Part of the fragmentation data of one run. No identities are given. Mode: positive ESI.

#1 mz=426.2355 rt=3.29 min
mz[86.0917]=1000;
mz[251.1131]=242;
mz[70.0598]=241;
mz[199.1810]=215;
mz[203.1030]=184;
mz[269.1257]=183;
mz[378.1819]=180;
mz[120.0783]=178;
mz[129.0982]=160;
mz[215.1132]=159;
mz[235.1066]=148;
mz[84.0762]=142;
mz[136.0712]=142;
mz[110.0669]=138;
mz[201.1231]=136;
mz[197.1032]=131;
mz[115.0845]=124;
mz[395.2094]=104;
mz[87.0942]=94;
mz[388.1822]=92;
mz[84.0380]=82;
mz[116.0669]=81;
mz[155.0791]=80;
mz[157.0966]=79;
mz[144.0641]=77;
mz[361.1556]=77;
mz[370.1746]=75;
mz[112.0825]=74

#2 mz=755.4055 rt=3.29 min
mz[230.1124]=1000;
mz[385.2200]=399;
mz[314.1472]=356;
mz[413.2164]=351;
mz[343.1988]=326;
mz[498.3064]=302;
mz[325.1528]=279;
mz[214.1177]=265;
mz[398.2406]=243;
mz[526.2939]=221;
mz[200.1009]=211;
mz[327.2027]=153;
mz[285.1541]=151;
mz[297.1575]=135;
mz[368.1943]=130;
mz[481.2778]=117;
mz[257.1274]=115;
mz[243.1103]=112;
mz[438.2410]=104;
mz[201.1038]=102;
mz[396.1896]=102;
mz[268.1638]=101;
mz[344.1969]=100;
mz[231.1154]=96;
mz[314.1800]=96;
mz[213.0896]=95;
mz[86.0910]=93;
mz[509.2794]=91

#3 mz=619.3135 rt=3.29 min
mz[435.1919]=1000;
mz[70.0608]=767;
mz[540.0069]=721;
mz[201.1218]=638;
mz[286.1389]=587;
mz[86.0915]=552;
mz[185.0903]=544;
mz[101.0658]=501;
mz[251.1010]=488;
mz[157.0948]=440;
mz[171.0745]=426;
mz[129.0989]=421;
mz[150.0550]=410;
mz[215.1385]=397;
mz[219.0806]=397;
mz[120.0752]=333;
mz[197.1253]=327;
mz[102.0506]=316;
mz[436.1970]=311;
mz[268.1310]=295;
mz[244.0898]=287;
mz[231.0938]=281;
mz[84.0373]=273;
mz[226.1169]=273;
mz[437.1987]=273;
mz[233.0969]=265;
mz[357.1805]=257;
mz[167.0773]=247

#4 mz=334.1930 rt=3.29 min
mz[239.1140]=1000;
mz[136.0724]=699;
mz[322.1530]=519;
mz[251.1019]=302;
mz[110.0672]=299;
mz[86.0923]=278;
mz[70.0603]=275;
mz[195.0856]=264;
mz[147.1103]=230;
mz[130.0832]=225;
mz[167.0898]=224;
mz[229.1534]=211;
mz[84.0748]=209;
mz[221.1023]=209;
mz[129.0989]=206;
mz[169.1311]=205;
mz[278.1505]=203;
mz[296.1352]=166;
mz[193.1042]=162;
mz[146.0591]=156;
mz[240.1149]=144;
mz[222.0869]=107;
mz[206.0775]=103;
mz[323.1538]=103;
mz[217.1338]=100;
mz[88.0354]=99;
mz[294.1565]=98;
mz[260.1168]=98

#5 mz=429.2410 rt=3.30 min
mz[201.1224]=1000;
mz[86.0913]=606;
mz[156.0999]=209;
mz[129.0988]=193;
mz[202.1251]=157;
mz[229.1179]=124;
mz[400.1945]=121;
mz[383.1701]=117;
mz[388.1853]=113;
mz[70.0613]=111;
mz[141.0991]=103;
mz[110.0672]=102;
mz[120.0765]=95;
mz[102.0508]=91;
mz[255.1069]=89;
mz[269.1224]=86;
mz[312.1333]=78;
mz[328.2055]=77;
mz[197.1053]=73;
mz[112.0827]=71;
mz[184.0947]=68;
mz[84.0770]=66;
mz[329.1573]=66;
mz[115.0813]=65;
mz[155.0795]=62;
mz[253.1302]=57;
mz[144.0642]=57;
mz[88.0333]=55

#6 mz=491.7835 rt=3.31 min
mz[86.0921]=1000;
mz[244.1649]=958;
mz[203.1010]=491;
mz[325.1878]=464;
mz[70.0593]=448;
mz[183.1466]=373;
mz[211.1429]=348;
mz[231.0969]=322;
mz[358.2101]=314;
mz[187.1427]=312;
mz[197.1273]=308;
mz[129.0983]=254;
mz[147.1105]=230;
mz[102.0497]=226;
mz[169.0948]=214;
mz[313.1865]=205;
mz[142.1220]=202;
mz[215.1378]=187;
mz[141.1001]=173;
mz[226.1524]=161;
mz[120.0765]=145;
mz[245.1690]=144;
mz[110.0670]=137;
mz[326.1879]=134;
mz[84.0756]=133;
mz[201.0865]=120;
mz[341.1782]=117;
mz[84.0403]=113

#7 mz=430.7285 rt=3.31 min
mz[201.1215]=1000;
mz[86.0919]=425;
mz[120.0772]=163;
mz[70.0592]=160;
mz[156.0984]=146;
mz[202.1253]=128;
mz[129.0972]=110;
mz[113.0683]=107;
mz[141.0988]=102;
mz[110.0697]=96;
mz[400.1918]=94;
mz[383.1668]=93;
mz[312.1303]=85;
mz[102.0516]=83;
mz[132.0991]=81;
mz[183.1121]=74;
mz[84.0774]=73;
mz[112.0841]=68;
mz[229.1180]=68;
mz[129.0625]=66;
mz[115.0849]=64;
mz[212.1047]=64;
mz[358.1681]=63;
mz[244.1665]=62;
mz[166.0826]=60;
mz[156.0783]=57;
mz[285.1679]=57;
mz[328.2084]=55

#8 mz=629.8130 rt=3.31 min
mz[203.1026]=1000;
mz[70.0604]=388;
mz[120.0779]=291;
mz[84.0392]=207;
mz[231.0961]=146;
mz[201.1216]=140;
mz[86.0918]=139;
mz[140.0679]=125;
mz[217.1172]=124;
mz[102.0496]=122;
mz[372.1884]=119;
mz[129.0637]=115;
mz[232.0981]=111;
mz[227.1046]=99;
mz[213.0868]=96;
mz[129.0988]=92;
mz[166.0832]=90;
mz[187.0655]=90;
mz[383.2007]=90;
mz[122.0249]=88;
mz[245.1129]=88;
mz[616.2855]=86;
mz[185.0940]=86;
mz[356.1475]=86;
mz[141.0645]=81;
mz[181.0565]=81;
mz[332.1500]=81;
mz[501.2375]=81

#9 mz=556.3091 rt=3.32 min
mz[230.1128]=1000;
mz[214.1175]=345;
mz[86.0922]=201;
mz[70.0587]=146;
mz[231.1152]=145;
mz[136.0740]=144;
mz[72.0752]=114;
mz[186.1214]=108;
mz[213.0865]=108;
mz[215.1356]=103;
mz[129.0987]=100;
mz[212.1020]=85;
mz[120.0764]=74;
mz[279.1339]=73;
mz[133.0578]=67;
mz[84.0386]=58;
mz[197.1270]=58;
mz[187.1076]=55;
mz[211.1390]=53;
mz[336.1603]=53;
mz[184.1122]=51;
mz[193.0978]=51;
mz[243.1346]=47;
mz[110.0686]=42;
mz[155.0802]=42;
mz[201.1247]=40;
mz[283.1743]=38;
mz[132.0994]=38

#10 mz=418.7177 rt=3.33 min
mz[187.1422]=1000;
mz[86.0912]=703;
mz[172.0683]=311;
mz[70.0589]=209;
mz[110.0681]=209;
mz[129.0977]=195;
mz[84.0388]=175;
mz[101.0658]=162;
mz[74.0548]=138;
mz[102.0517]=138;
mz[142.1183]=132;
mz[175.1165]=115;
mz[112.0821]=113;
mz[269.1257]=109;
mz[127.0465]=103;
mz[115.0830]=96;
mz[143.1139]=96;
mz[84.0747]=93;
mz[155.0434]=89;
mz[120.0743]=86;
mz[188.1441]=86;
mz[322.1920]=86;
mz[251.1123]=84;
mz[144.0745]=81;
mz[226.0807]=79;
mz[215.1369]=72;
mz[124.1106]=64;
mz[305.1614]=61

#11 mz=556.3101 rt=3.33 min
mz[230.1125]=1000;
mz[214.1177]=395;
mz[213.0868]=199;
mz[72.0754]=153;
mz[203.1203]=135;
mz[110.0656]=130;
mz[86.0893]=124;
mz[231.1122]=124;
mz[136.0701]=118;
mz[279.1358]=110;
mz[186.1212]=102;
mz[129.0997]=100;
mz[212.1016]=97;
mz[70.0586]=94;
mz[84.0762]=93;
mz[84.0402]=92;
mz[120.0771]=86;
mz[343.1929]=70;
mz[336.1556]=67;
mz[104.0485]=56;
mz[211.1439]=53;
mz[280.1353]=53;
mz[195.0851]=50;
mz[197.1257]=49;
mz[215.1210]=47;
mz[229.1041]=45;
mz[201.1242]=44;
mz[155.0792]=43

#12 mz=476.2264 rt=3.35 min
mz[201.1215]=1000;
mz[86.0915]=388;
mz[129.0986]=317;
mz[120.0772]=179;
mz[187.0702]=177;
mz[159.0749]=176;
mz[84.0755]=169;
mz[84.0395]=163;
mz[102.0503]=152;
mz[294.1816]=152;
mz[130.0824]=129;
mz[156.0996]=123;
mz[245.0769]=119;
mz[141.0989]=112;
mz[181.0601]=110;
mz[183.1101]=102;
mz[244.0926]=100;
mz[147.1097]=92;
mz[227.0653]=89;
mz[217.0802]=84;
mz[229.1159]=79;
mz[110.0704]=72;
mz[70.0591]=70;
mz[199.0700]=67;
mz[202.1264]=65;
mz[184.0973]=55;
mz[261.1234]=53;
mz[213.0863]=52

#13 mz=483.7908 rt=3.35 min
mz[456.2937]=1000;
mz[129.0992]=845;
mz[86.0915]=440;
mz[457.2973]=340;
mz[175.1184]=277;
mz[169.0953]=253;
mz[84.0758]=218;
mz[439.2662]=206;
mz[141.0994]=166;
mz[230.1468]=166;
mz[254.1497]=149;
mz[483.7905]=138;
mz[271.1756]=135;
mz[130.1027]=122;
mz[70.0594]=111;
mz[157.1313]=102;
mz[359.2387]=96;
mz[143.1156]=73;
mz[342.2185]=73;
mz[458.2968]=71;
mz[158.0895]=70;
mz[282.1829]=69;
mz[110.0660]=67;
mz[136.0722]=66;
mz[212.1356]=62;
mz[74.0546]=60;
mz[255.1513]=57;
mz[383.1918]=55

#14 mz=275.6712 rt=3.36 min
mz[110.0669]=1000;
mz[235.1164]=513;
mz[181.1063]=370;
mz[162.0988]=361;
mz[166.0602]=318;
mz[86.0908]=217;
mz[207.1221]=196;
mz[70.0602]=189;
mz[209.1016]=165;
mz[111.0709]=116;
mz[236.1226]=106;
mz[163.1012]=80;
mz[136.0819]=75;
mz[138.0609]=75;
mz[122.0688]=73;
mz[120.0754]=58;
mz[217.1054]=57;
mz[189.1111]=56;
mz[191.1301]=51;
mz[182.1144]=47;
mz[139.0627]=44;
mz[190.0973]=44;
mz[210.1041]=44

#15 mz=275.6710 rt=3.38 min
mz[110.0669]=1000;
mz[235.1172]=438;
mz[86.0915]=266;
mz[207.1236]=212;
mz[209.1033]=179;
mz[166.0588]=168;
mz[181.1060]=163;
mz[162.1009]=130;
mz[70.0595]=99;
mz[83.0564]=64;
mz[111.0711]=59;
mz[136.0846]=50;
mz[227.1171]=47;
mz[95.0556]=46;
mz[138.0599]=46;
mz[113.0651]=46;
mz[161.0761]=40;
mz[84.0770]=36;
mz[219.0887]=34

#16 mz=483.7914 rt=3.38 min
mz[456.2939]=1000;
mz[129.0988]=984;
mz[86.0918]=622;
mz[84.0760]=388;
mz[175.1172]=360;
mz[169.0940]=285;
mz[136.0725]=269;
mz[110.0672]=237;
mz[457.2954]=237;
mz[439.2619]=186;
mz[141.0994]=171;
mz[70.0609]=164;
mz[84.0403]=154;
mz[288.2040]=148;
mz[102.0497]=138;
mz[230.1448]=133;
mz[271.1801]=133;
mz[130.1009]=123;
mz[120.0765]=117;
mz[272.1657]=108;
mz[157.1323]=106;
mz[176.1191]=102;
mz[212.1366]=98;
mz[201.1223]=96;
mz[342.2068]=87;
mz[143.1160]=81;
mz[132.1012]=80;
mz[156.1075]=76

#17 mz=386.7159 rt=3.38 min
mz[136.0729]=1000;
mz[173.1272]=622;
mz[86.0915]=386;
mz[147.1098]=371;
mz[310.1762]=312;
mz[235.1435]=234;
mz[130.0821]=217;
mz[129.0993]=186;
mz[84.0767]=130;
mz[137.0754]=124;
mz[128.1057]=89;
mz[70.0598]=76;
mz[84.0390]=70;
mz[91.0500]=56;
mz[110.0673]=55;
mz[263.1366]=50;
mz[120.0750]=48;
mz[201.1206]=46;
mz[174.1299]=40;
mz[119.0474]=39;
mz[277.1580]=39;
mz[157.0981]=37;
mz[141.0984]=36;
mz[293.1620]=34;
mz[111.0712]=34;
mz[118.0830]=34;
mz[87.0955]=33;
mz[116.0696]=32

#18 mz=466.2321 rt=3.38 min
mz[110.0670]=1000;
mz[215.1377]=482;
mz[70.0593]=424;
mz[454.2441]=332;
mz[120.0768]=299;
mz[112.0835]=229;
mz[253.1647]=223;
mz[227.1011]=208;
mz[221.1023]=148;
mz[129.0967]=141;
mz[86.0913]=127;
mz[216.0974]=123;
mz[157.0570]=115;
mz[87.0503]=114;
mz[156.0742]=110;
mz[378.1462]=108;
mz[270.1957]=108;
mz[235.1131]=107;
mz[72.0754]=105;
mz[239.1158]=103;
mz[455.2432]=103;
mz[356.1425]=98;
mz[199.1076]=93;
mz[216.1396]=92;
mz[424.1528]=92;
mz[136.0376]=89;
mz[111.0685]=88;
mz[267.1002]=86

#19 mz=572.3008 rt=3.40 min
mz[129.0988]=1000;
mz[203.1004]=721;
mz[70.0597]=425;
mz[231.0971]=422;
mz[216.1338]=376;
mz[442.2302]=298;
mz[185.0904]=249;
mz[230.1123]=248;
mz[313.1856]=244;
mz[84.0749]=242;
mz[240.1323]=220;
mz[86.0916]=209;
mz[140.0672]=200;
mz[258.1453]=163;
mz[183.1490]=154;
mz[359.1556]=140;
mz[101.0653]=139;
mz[157.0945]=138;
mz[212.1018]=125;
mz[208.1061]=125;
mz[202.1191]=123;
mz[424.2205]=121;
mz[102.0510]=114;
mz[168.0630]=109;
mz[195.0757]=109;
mz[213.0872]=105;
mz[355.1601]=99;
mz[119.0772]=97

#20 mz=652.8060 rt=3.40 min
mz[129.0983]=1000;
mz[213.0873]=345;
mz[226.1185]=256;
mz[344.1283]=211;
mz[652.8114]=181;
mz[84.0746]=137;
mz[544.2025]=134;
mz[276.1550]=131;
mz[258.1451]=130;
mz[415.1622]=125;
mz[86.0908]=122;
mz[209.0907]=120;
mz[130.0844]=114;
mz[244.1295]=107;
mz[651.2781]=101;
mz[389.2373]=91;
mz[147.1097]=88;
mz[130.1017]=80;
mz[332.1286]=79;
mz[387.1664]=75;
mz[227.1172]=72;
mz[215.1332]=68;
mz[70.0594]=66;
mz[102.0501]=62;
mz[545.2091]=62;
mz[185.0936]=57;
mz[88.0354]=56;
mz[201.0835]=52

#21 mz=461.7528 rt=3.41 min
mz[110.0677]=1000;
mz[70.0590]=476;
mz[215.1384]=435;
mz[136.0741]=406;
mz[86.0918]=314;
mz[201.1210]=245;
mz[102.0505]=242;
mz[112.0836]=230;
mz[454.2429]=221;
mz[216.0968]=189;
mz[222.0930]=177;
mz[120.0770]=173;
mz[84.0381]=168;
mz[129.0991]=165;
mz[227.1025]=154;
mz[155.0784]=131;
mz[356.1490]=131;
mz[253.1633]=130;
mz[115.0830]=128;
mz[221.1028]=124;
mz[143.1161]=117;
mz[87.0490]=112;
mz[199.1038]=112;
mz[400.2260]=108;
mz[72.0749]=106;
mz[270.1957]=98;
mz[203.0999]=94;
mz[156.0759]=90

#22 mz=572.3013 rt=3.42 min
mz[129.0980]=1000;
mz[203.1005]=722;
mz[231.0981]=679;
mz[70.0595]=474;
mz[84.0752]=416;
mz[216.1338]=351;
mz[442.2275]=305;
mz[185.0914]=296;
mz[86.0931]=287;
mz[230.1103]=265;
mz[240.1337]=247;
mz[102.0513]=209;
mz[213.0864]=199;
mz[313.1865]=182;
mz[424.2177]=177;
mz[226.1188]=169;
mz[345.1728]=164;
mz[258.1468]=159;
mz[84.0390]=152;
mz[157.0957]=150;
mz[204.1036]=147;
mz[101.0662]=146;
mz[140.0699]=130;
mz[215.1369]=130;
mz[569.3393]=126;
mz[525.2621]=121;
mz[258.1075]=119;
mz[355.1618]=116

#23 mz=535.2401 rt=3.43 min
mz[120.0773]=1000;
mz[235.1071]=951;
mz[129.0993]=720;
mz[136.0729]=470;
mz[175.0841]=372;
mz[177.1010]=336;
mz[70.0594]=313;
mz[110.0693]=237;
mz[157.0947]=200;
mz[403.2025]=186;
mz[130.0604]=185;
mz[155.0782]=179;
mz[165.0513]=172;
mz[86.0927]=162;
mz[182.0799]=162;
mz[240.1358]=160;
mz[185.0905]=159;
mz[190.0831]=150;
mz[283.1309]=145;
mz[201.1227]=133;
mz[145.0932]=130;
mz[172.0735]=129;
mz[438.2078]=127;
mz[84.0759]=125;
mz[140.0695]=123;
mz[102.0505]=121;
mz[197.1259]=116;
mz[218.0829]=115

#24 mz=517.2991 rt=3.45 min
mz[86.0914]=1000;
mz[287.1720]=509;
mz[184.0699]=375;
mz[202.0802]=373;
mz[269.1628]=329;
mz[315.1661]=300;
mz[297.1570]=270;
mz[129.1003]=254;
mz[173.1266]=244;
mz[215.1359]=179;
mz[270.1442]=177;
mz[243.1310]=174;
mz[174.0840]=164;
mz[203.1369]=163;
mz[110.0679]=161;
mz[130.0466]=145;
mz[155.1132]=145;
mz[84.0754]=142;
mz[84.0396]=117;
mz[258.1452]=113;
mz[229.1550]=112;
mz[288.1735]=103;
mz[70.0592]=101;
mz[136.0728]=99;
mz[201.1193]=97;
mz[199.1809]=94;
mz[201.0866]=94;
mz[197.1248]=93

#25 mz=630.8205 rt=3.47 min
mz[215.1383]=1000;
mz[136.0736]=354;
mz[70.0594]=249;
mz[244.0921]=236;
mz[86.0909]=149;
mz[216.1405]=140;
mz[357.1717]=111;
mz[129.0992]=101;
mz[213.0861]=83;
mz[266.1131]=83;
mz[167.0817]=74;
mz[120.0773]=73;
mz[226.1561]=73;
mz[229.1145]=73;
mz[231.0981]=70;
mz[230.1172]=69;
mz[335.1397]=69;
mz[185.0896]=68;
mz[217.0937]=68;
mz[613.3422]=64;
mz[255.1470]=61;
mz[571.3032]=61;
mz[227.1022]=60;
mz[258.1414]=59;
mz[132.1003]=59;
mz[169.1325]=59;
mz[509.7613]=59;
mz[290.1141]=58

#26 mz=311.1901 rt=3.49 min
mz[110.0673]=1000;
mz[86.0915]=605;
mz[235.1182]=529;
mz[166.0588]=313;
mz[157.1306]=273;
mz[207.1222]=241;
mz[181.1066]=223;
mz[209.1022]=200;
mz[162.1003]=157;
mz[70.0596]=121;
mz[111.0704]=69;
mz[236.1200]=67;
mz[136.0829]=56;
mz[138.0636]=46;
mz[95.0555]=43;
mz[227.1123]=41;
mz[87.0948]=36;
mz[306.1561]=32;
mz[120.0771]=32;
mz[93.0382]=31

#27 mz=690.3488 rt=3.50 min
mz[435.1916]=1000;
mz[251.1053]=346;
mz[185.1267]=313;
mz[268.1287]=301;
mz[185.0901]=293;
mz[157.1308]=219;
mz[506.2281]=211;
mz[436.1939]=202;
mz[286.1396]=169;
mz[233.0934]=144;
mz[157.0947]=130;
mz[338.1360]=128;
mz[167.0807]=127;
mz[256.1627]=112;
mz[70.0593]=103;
mz[399.1730]=102;
mz[150.0543]=101;
mz[256.1303]=99;
mz[169.0935]=96;
mz[190.0520]=88;
mz[189.0859]=82;
mz[86.0914]=80;
mz[141.0995]=74;
mz[339.1660]=71;
mz[417.1803]=67;
mz[507.2292]=63;
mz[269.1275]=62;
mz[320.1259]=60

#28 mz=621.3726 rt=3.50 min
mz[235.1176]=1000;
mz[437.2522]=602;
mz[340.1986]=559;
mz[207.1231]=506;
mz[166.0580]=327;
mz[540.0053]=300;
mz[306.1545]=248;
mz[86.0908]=239;
mz[110.0665]=237;
mz[419.2398]=204;
mz[350.1846]=204;
mz[70.0589]=194;
mz[438.2536]=181;
mz[129.0993]=179;
mz[209.1005]=177;
mz[185.1297]=166;
mz[558.0153]=159;
mz[102.0499]=152;
mz[136.0708]=146;
mz[236.1176]=146;
mz[120.0768]=136;
mz[215.1369]=119;
mz[391.2477]=116;
mz[288.0819]=114;
mz[157.1288]=113;
mz[621.3643]=109;
mz[233.0966]=104;
mz[490.2708]=98

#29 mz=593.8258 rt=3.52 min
mz[229.1171]=1000;
mz[84.0763]=791;
mz[129.0988]=688;
mz[118.0819]=620;
mz[86.0913]=563;
mz[183.1109]=559;
mz[101.0652]=472;
mz[84.0393]=427;
mz[102.0514]=409;
mz[242.1522]=392;
mz[370.2430]=373;
mz[72.0754]=373;
mz[483.3277]=354;
mz[230.1155]=299;
mz[197.1641]=290;
mz[455.3402]=265;
mz[212.1033]=205;
mz[330.1410]=201;
mz[70.0596]=196;
mz[120.0773]=191;
mz[342.2471]=181;
mz[241.0826]=180;
mz[195.0771]=171;
mz[119.0798]=165;
mz[171.1126]=156;
mz[87.0510]=151;
mz[224.1744]=143;
mz[247.1288]=143

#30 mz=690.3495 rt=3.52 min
mz[435.1917]=1000;
mz[185.1271]=412;
mz[251.1066]=411;
mz[268.1283]=382;
mz[157.1310]=298;
mz[436.1961]=280;
mz[185.0904]=278;
mz[167.0791]=224;
mz[70.0588]=193;
mz[338.1377]=178;
mz[286.1378]=174;
mz[169.0957]=159;
mz[233.0959]=156;
mz[417.1812]=152;
mz[506.2290]=149;
mz[157.0932]=140;
mz[141.0992]=128;
mz[320.1317]=128;
mz[150.0562]=121;
mz[256.1662]=113;
mz[189.0847]=97;
mz[256.1302]=97;
mz[399.1720]=93;
mz[250.1186]=83;
mz[357.1806]=83;
mz[110.0677]=82;
mz[252.1093]=82;
mz[116.0679]=76

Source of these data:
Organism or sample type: Homo sapiens
Acquired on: maXis
Clinical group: cystic fibrosis
Method: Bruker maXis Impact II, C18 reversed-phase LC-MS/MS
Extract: ethyl acetate and methanol
Material: sputum
Study: Longitudinal CF Sputum Samples
Repository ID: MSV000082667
